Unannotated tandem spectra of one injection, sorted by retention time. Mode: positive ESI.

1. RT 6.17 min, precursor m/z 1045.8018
strong (>30%): 283.1276 414.1694 415.1688 513.2368
medium (5-30%): 136.0806 284.1324 394.1801 514.2459 515.2321 701.2922 942.2407 1016.0541 1040.7950 1045.8097

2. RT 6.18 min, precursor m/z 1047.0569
strong (>30%): 283.1265 414.1664 415.1685 513.2338 942.5076
medium (5-30%): 136.0770 284.1303 295.1116 394.1755 701.2906 857.3889 975.2812 1016.0438 1041.5371

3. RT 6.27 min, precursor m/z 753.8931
strong (>30%): 136.0778 283.1271 343.2034 361.2726 362.2766 392.2870 613.5427
medium (5-30%): 187.1482 215.1383 363.2823 364.2529 389.3099 611.5345 614.5662

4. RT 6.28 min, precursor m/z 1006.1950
strong (>30%): 283.1287 414.1667
medium (5-30%): 136.0780 284.1256 295.1125 343.1963 415.1667 513.2396 701.2982 866.7952 910.8162 964.8397 965.1552 1004.5162

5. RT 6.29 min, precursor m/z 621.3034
strong (>30%): 91.0597 98.9879 115.0766 129.0548 207.1417 213.1598 243.2019 393.9680 442.1678 475.9839 485.9599 492.9881 540.0039 550.1898

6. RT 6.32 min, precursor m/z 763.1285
strong (>30%): 184.0755 577.5119 760.5862
medium (5-30%): 185.0816 187.1462 274.0912 351.2218 366.1443 543.3241 550.3760 576.5081 578.5166 641.3665 761.5788

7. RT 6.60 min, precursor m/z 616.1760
strong (>30%): 557.1605 616.1790
medium (5-30%): 264.2766 459.2408 543.1450 555.1625 558.1677
weak (<5%): 204.0848 326.1058 359.0392 475.2131 503.8642 556.2249 606.5416

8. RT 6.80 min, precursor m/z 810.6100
strong (>30%): 184.0746
medium (5-30%): 207.9995 605.5566 606.5474 627.5329 629.5471
weak (<5%): 143.0848 184.1118 185.0811 338.2760 339.2893 480.1704 560.7538 671.6255

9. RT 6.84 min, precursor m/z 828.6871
strong (>30%): 184.0769
medium (5-30%): 185.0750 308.0991 366.1361 488.6813 546.2675 632.4354 639.3688 694.8217 742.4709 769.6164 828.6796
weak (<5%): 674.6417 706.6959

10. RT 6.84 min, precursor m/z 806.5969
strong (>30%): 184.0752
medium (5-30%): 135.1148 207.9975 208.0422 212.1152 330.2799 337.2768 361.2715 363.2916 423.2791 574.4859 605.5463 619.5758 768.5343

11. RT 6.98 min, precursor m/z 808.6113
strong (>30%): 184.0734
medium (5-30%): 207.9977 337.2765 420.3289 605.5495 625.5099 627.5334
weak (<5%): 339.2991 340.2881 361.2694 362.2777 418.3436 664.5734 751.5621

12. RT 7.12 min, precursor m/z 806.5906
strong (>30%): 184.0745
medium (5-30%): 95.0909 185.0772 207.9990 337.2915 361.2745 363.2909 446.3398 605.5477 606.5501 619.5647 623.4996 625.5451 749.4918

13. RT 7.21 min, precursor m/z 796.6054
strong (>30%): 184.0743 607.5499
medium (5-30%): 185.0733 289.2580 339.2893 603.5389 605.5494 606.5527 608.5563 628.4465 655.5638 656.5621 794.5991 796.6046

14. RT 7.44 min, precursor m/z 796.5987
strong (>30%): 184.0752
medium (5-30%): 185.0795 606.5542 607.5588 608.5626 609.5591 655.5721 656.5734 794.5925
weak (<5%): 168.0621 257.1985 459.2240 657.5815 737.5419

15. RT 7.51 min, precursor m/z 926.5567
strong (>30%): 922.0103 923.0180
medium (5-30%): 137.1407 352.1649 366.1400 439.2740 646.3893 677.9775 688.3928 721.4760 924.0126
weak (<5%): 124.1221 147.0764 271.1530

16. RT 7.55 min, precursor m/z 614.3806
strong (>30%): 138.0572 168.0660 186.0760 204.0880 264.2684 520.5021
medium (5-30%): 127.0408 144.0687 169.0719 265.2789 282.2751 366.1424 502.4971 521.5112

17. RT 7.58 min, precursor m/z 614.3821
strong (>30%): 138.0577 168.0675 204.0838 264.2668 520.5088
medium (5-30%): 126.0601 186.0780 265.2730 366.1443 502.4979 503.5078 504.5055 521.5120 522.5076

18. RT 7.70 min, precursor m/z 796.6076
strong (>30%): 184.0744 794.6054 796.6173
medium (5-30%): 185.0802 606.5445 607.5524 608.5582 655.5634 656.5602
weak (<5%): 111.1205 185.1268 231.1149 341.3046 659.5874

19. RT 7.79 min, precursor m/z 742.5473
strong (>30%): 184.0741 603.5323 604.5372 605.5453
medium (5-30%): 247.2418 265.2516 267.2681 339.2945 599.5103 601.5074
weak (<5%): 95.0882 123.1209 306.2839 337.2725

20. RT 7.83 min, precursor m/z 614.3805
strong (>30%): 138.0573 168.0660 186.0760 204.0876 264.2670 520.5048
medium (5-30%): 126.0569 144.0674 252.2751 265.2722 282.2798 366.1367 502.4973 521.5120

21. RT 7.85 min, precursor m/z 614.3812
strong (>30%): 138.0564 168.0673 204.0876 264.2687 520.5079
medium (5-30%): 144.0664 186.0775 252.2711 265.2724 282.2803 366.1385 502.4955 503.4951 521.5094

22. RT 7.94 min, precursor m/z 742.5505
strong (>30%): 184.0737 603.5330 604.5386 605.5477
medium (5-30%): 185.0791 247.2415 267.2621 282.2771 339.2842 599.5074 601.5159 606.5424
weak (<5%): 308.2975 605.6232

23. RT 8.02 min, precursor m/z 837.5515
strong (>30%): 184.0755 577.5153 651.5352 653.5468
medium (5-30%): 339.2903 361.2701 362.2780 578.5169 652.5401 654.5445 655.5536 693.6057 695.6313 835.5992

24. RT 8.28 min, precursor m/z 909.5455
strong (>30%): 184.0719 283.0201 629.5446 909.5392
medium (5-30%): 235.1236 261.0320 284.0193 341.3089 627.5334 628.5349 630.5480 630.6027 631.5592 653.5400

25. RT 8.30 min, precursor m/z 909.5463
strong (>30%): 184.0767 283.0185 628.5417 629.5417
medium (5-30%): 170.0926 341.3104 627.5390 630.5466 649.5130 650.5338 653.5544 905.7151 906.7059 907.7412

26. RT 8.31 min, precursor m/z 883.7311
strong (>30%): 184.0749 627.5346
medium (5-30%): 185.0770 267.2656 283.0175 341.3062 603.5234 604.5385 605.5434 606.5598 628.5391 880.7109 881.7123
weak (<5%): 337.2758

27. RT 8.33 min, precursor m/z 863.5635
strong (>30%): 184.0732 603.5317 604.5313 605.5527 606.5537
medium (5-30%): 91.0595 186.0826 245.1870 283.0137 284.0242 363.2969 602.5325 607.5611 860.7299

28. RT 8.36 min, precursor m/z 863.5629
strong (>30%): 184.0740 603.5309 604.5358 605.5465
medium (5-30%): 151.1504 265.2527 313.2914 341.3001 504.5367 606.5419 607.5569 679.5986 761.5839 859.7193

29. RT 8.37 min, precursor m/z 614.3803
strong (>30%): 138.0563 168.0664 204.0870 264.2669 265.2711 502.4956 520.5077
medium (5-30%): 144.0686 186.0776 252.2651 266.2769 282.2715 366.1373 521.5191

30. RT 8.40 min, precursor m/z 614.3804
strong (>30%): 138.0579 168.0677 204.0892 264.2685 520.5082
medium (5-30%): 126.0541 165.0972 186.0771 252.2687 265.2733 366.1340 502.4975 504.5042 521.5140

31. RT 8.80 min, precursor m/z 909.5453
strong (>30%): 184.0742 283.0188 909.5328
medium (5-30%): 184.1156 284.0241 584.5735 627.5538 628.5375 629.5530 630.5604 649.5119 653.5461 841.5977 906.7104

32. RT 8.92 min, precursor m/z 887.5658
strong (>30%): 184.0735 341.3042 627.5330 628.5342 629.5519
medium (5-30%): 143.0190 149.0982 217.1593 350.1642 628.6230 630.5555 726.5779 883.7023 884.7554

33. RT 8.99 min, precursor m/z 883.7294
strong (>30%): 184.0743
medium (5-30%): 185.0762 627.5358 881.7237 883.7292
weak (<5%): 151.1471 283.0239 341.3079 603.5750 606.5586 623.4988 628.5287 770.6374 880.7272

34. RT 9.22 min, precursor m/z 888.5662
strong (>30%): 184.0728 627.5294 628.5331 629.5472
medium (5-30%): 86.0975 127.1564 186.0767 267.2617 272.2493 283.0215 341.3046 342.3021 630.5504 760.5933

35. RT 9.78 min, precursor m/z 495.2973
strong (>30%): 495.2983
medium (5-30%): 109.1021 184.0736 186.0822 210.1140 250.0640 253.2460 394.3011 435.3063

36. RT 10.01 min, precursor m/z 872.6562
strong (>30%): 184.0737
medium (5-30%): 86.1028 125.0041 146.9852 813.5858 817.6000 870.6394
weak (<5%): 121.1065 154.0964 162.9604 490.3598 745.5200 813.4763 869.6365

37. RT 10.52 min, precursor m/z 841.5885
strong (>30%): 184.0737
medium (5-30%): 86.0929 120.9688 273.1906 370.3904 635.5587 661.7901 699.8286 727.5085 781.5152 782.5031 785.5469 786.5368 839.6571

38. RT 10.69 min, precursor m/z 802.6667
strong (>30%): 184.0743
medium (5-30%): 185.0782 623.4987 747.4939
weak (<5%): 86.1003 125.0011 146.9844 361.2703 601.5123 621.5165 741.6028 800.5606 800.6486 802.6722

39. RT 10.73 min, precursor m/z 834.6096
strong (>30%): 184.0751
medium (5-30%): 185.0775 225.2336 361.2669 774.5907 777.5389 831.6844 834.6019
weak (<5%): 95.0912 184.1245 647.4879 651.5257 695.6425 832.5857

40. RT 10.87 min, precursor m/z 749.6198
strong (>30%): 184.0748 361.2720
medium (5-30%): 185.0787 605.5502 606.5544
weak (<5%): 95.0899 203.1816 362.2747 387.2897 392.2925 607.5541 611.5425 707.4886 749.6090

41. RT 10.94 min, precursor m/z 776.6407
strong (>30%): 184.0743
medium (5-30%): 146.9847 575.5125 597.4859 721.4818
weak (<5%): 164.0074 185.0782 361.2726 387.2908 418.3120 722.4802 731.4936 774.5376 774.6122

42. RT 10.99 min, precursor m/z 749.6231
strong (>30%): 184.0744 361.2737
medium (5-30%): 185.0765 203.1779 307.2979 392.2905 605.5482 606.5535 611.5382
weak (<5%): 164.0101 186.0821 362.2788 745.5981 746.5944

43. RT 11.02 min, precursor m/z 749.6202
strong (>30%): 184.0752
medium (5-30%): 164.0090 185.0763 361.2733 362.2757 387.2887 605.5470 606.5555
weak (<5%): 95.0908 135.1201 307.2971 392.2965 746.4990 749.6093

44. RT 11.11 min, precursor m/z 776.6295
strong (>30%): 184.0741
medium (5-30%): 146.9840 185.0781 361.2737 597.4801 721.4760 731.5013 774.5392 774.6292
weak (<5%): 164.0096 387.2911 575.5014 598.4860 732.4957

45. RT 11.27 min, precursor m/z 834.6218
strong (>30%): 184.0724
medium (5-30%): 146.9802 185.0721 255.2126 330.2842 361.2729 627.5280 649.5051 650.5193 651.5365 773.4955 775.5843 776.4971 832.5761

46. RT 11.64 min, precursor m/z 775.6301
strong (>30%): 184.0742
medium (5-30%): 164.0098 185.0776 731.4912
weak (<5%): 146.9820 361.2804 387.2927 464.2221 597.4887 631.5596 633.5120 635.5311 729.4805 732.4964

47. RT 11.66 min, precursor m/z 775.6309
strong (>30%): 184.0740
medium (5-30%): 146.9835 164.0102 731.4945 732.4985
weak (<5%): 120.9687 185.0727 186.0772 361.2757 597.4802 633.5191 721.4781 729.4741 730.4955

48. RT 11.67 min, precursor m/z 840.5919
strong (>30%): 184.0763
medium (5-30%): 146.9852 180.0881 184.1188 186.0775 191.1152 225.1096 600.4979 657.5222 781.5147 782.5231 783.5090 785.5519 838.6143

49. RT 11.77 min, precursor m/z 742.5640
strong (>30%): 184.0746
medium (5-30%): 164.0097 603.5349 604.5383 605.5488 703.4762
weak (<5%): 125.0043 185.0701 265.2540 279.2689 599.5405 601.5224 602.5354 605.4885

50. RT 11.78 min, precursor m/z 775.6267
strong (>30%): 184.0738
medium (5-30%): 164.0103 185.0751 361.2693 387.2887 732.5081 772.6238
weak (<5%): 145.9996 146.9853 147.1165 633.5748 731.5013 772.5248 773.5344

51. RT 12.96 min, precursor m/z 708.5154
strong (>30%): 184.0734 495.2664 551.3309 607.3923 663.4485
medium (5-30%): 177.1641 185.0757 496.2599 497.2809 552.3318 608.3970 609.3997 664.4584 665.4374

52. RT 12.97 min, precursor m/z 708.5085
strong (>30%): 184.0739 495.2638 551.3242 607.3885 608.3960 663.4572 664.4514
medium (5-30%): 125.0119 309.2924 439.2055 496.2638 551.6003 552.3332 553.3306

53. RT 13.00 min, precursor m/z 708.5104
strong (>30%): 184.0746 495.2646 551.3279 607.3903 608.3966 663.4537 664.4577
medium (5-30%): 496.2694 552.3322 609.4011 665.4644
weak (<5%): 553.3324 564.5411 663.5500

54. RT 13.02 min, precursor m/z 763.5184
strong (>30%): 184.0749
medium (5-30%): 101.0747 146.9825 185.0767 705.4831 706.4884
weak (<5%): 164.9936 279.2667 559.5067 581.4886 707.4810 709.5142 760.5779 761.5944

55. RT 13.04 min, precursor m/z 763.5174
strong (>30%): 184.0743
medium (5-30%): 101.0746 146.9835 185.0775 705.4820 760.5821
weak (<5%): 100.1137 125.0028 279.2683 706.4924 707.5023 709.5063 759.5878 761.5886

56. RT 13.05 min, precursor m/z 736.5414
strong (>30%): 184.0750
medium (5-30%): 125.0003 185.0793 734.5745
weak (<5%): 81.0730 165.0955 237.1188 279.2738 361.2678 551.3164 607.3898 667.5184 668.5293 680.4873

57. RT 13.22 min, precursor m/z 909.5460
strong (>30%): 184.0737 283.0189 909.5449
medium (5-30%): 286.9871 341.3028 627.5312 628.5385 629.5486 630.5482 649.5193 650.5147 907.5239
weak (<5%): 284.0309 626.2715

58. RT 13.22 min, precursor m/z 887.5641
strong (>30%): 184.0736 283.0184 341.3040 627.5291 628.5433 629.5454
medium (5-30%): 119.0854 342.3136 603.5358 606.5544 625.5150 630.5541 631.5695 885.5428

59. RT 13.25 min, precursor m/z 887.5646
strong (>30%): 184.0754 283.0188 341.3026 627.5306 628.5319 629.5443
medium (5-30%): 284.0353 342.3069 603.5356 605.5504 625.5211 884.7405 885.5430 885.7424

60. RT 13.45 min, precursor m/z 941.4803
strong (>30%): 359.1649 495.1564 605.5510 941.4782
medium (5-30%): 138.0674 169.1394 341.2980 357.1712 360.1685 415.1885 487.9031 637.2471 699.4693 889.8088

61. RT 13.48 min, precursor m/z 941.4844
strong (>30%): 359.1650 360.1708 495.1567
medium (5-30%): 341.2965 361.1779 457.6996 496.1576 604.5593 628.5480 755.5874 814.5062 864.5477 905.6914 941.4871

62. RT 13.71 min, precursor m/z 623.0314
strong (>30%): 415.9672 475.9883 540.0061 623.0306
medium (5-30%): 159.0775 292.9115 303.8235 322.9416 331.9599 333.9543 345.9157 383.4268 414.4502 510.3431

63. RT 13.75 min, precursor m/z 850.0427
strong (>30%): 808.0034
medium (5-30%): 295.1052 316.9915 326.9597 525.3784 529.9418 572.7919 631.2962 631.7221 652.7034 668.0261 735.9086 808.9890 850.0452

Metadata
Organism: Homo sapiens
Instrument: maXis
Study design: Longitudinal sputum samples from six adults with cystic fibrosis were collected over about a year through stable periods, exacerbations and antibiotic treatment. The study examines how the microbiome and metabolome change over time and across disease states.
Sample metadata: method: Bruker maXis Impact II, C18 reversed-phase LC-MS/MS; extract: ethyl acetate and methanol; clinical group: cystic fibrosis; material: sputum
Dataset: Longitudinal CF Sputum Samples
